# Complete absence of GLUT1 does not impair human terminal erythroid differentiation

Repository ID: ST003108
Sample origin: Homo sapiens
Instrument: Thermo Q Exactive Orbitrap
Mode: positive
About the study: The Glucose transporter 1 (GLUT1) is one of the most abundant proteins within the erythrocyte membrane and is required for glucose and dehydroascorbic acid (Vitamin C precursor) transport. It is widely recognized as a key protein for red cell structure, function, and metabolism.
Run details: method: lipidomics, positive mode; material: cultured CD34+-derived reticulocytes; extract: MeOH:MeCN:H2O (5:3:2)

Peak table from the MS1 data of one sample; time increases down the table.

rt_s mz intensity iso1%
37 150.1277 2.6e4 -
38 519.1131 2.0e5 -
38 459.0915 1.9e5 -
38 358.1684 1.9e5 -
38 443.1177 1.5e5 -
38 443.2250 1.4e5 -
38 402.2484 1.4e5 -
38 399.0884 1.3e5 -
38 399.1439 1.2e5 -
38 249.1846 1.1e5 -
38 219.1741 1.1e5 -
38 481.1457 9.4e4 -
38 569.1685 8.4e4 -
38 361.1149 8.4e4 -
38 453.0840 8.4e4 -
38 459.1992 7.1e4 -
38 535.0873 5.3e4 -
38 479.0947 5.1e4 -
38 982.2779 2.8e4 -
40 585.1420 9.7e4 -
40 601.1163 6.1e4 -
40 263.1458 4.5e4 -
40 233.1899 4.1e4 -
40 703.2134 2.8e4 -
40 268.9711 2.3e4 -
41 453.3796 1.6e5 -
41 451.2209 9.8e4 -
41 452.2187 9.2e4 -
41 510.2721 8.6e4 -
41 380.2556 2.7e4 -
42 215.1252 3.0e4 -
42 242.9617 2.9e4 -
42 308.9332 2.5e4 -
43 211.1691 1.3e5 -
43 144.9274 3.5e4 -
43 146.1175 3.4e4 -
43 536.3348 3.0e4 -
43 363.9545 3.0e4 -
43 226.9875 2.4e4 -
43 158.1176 2.3e4 -
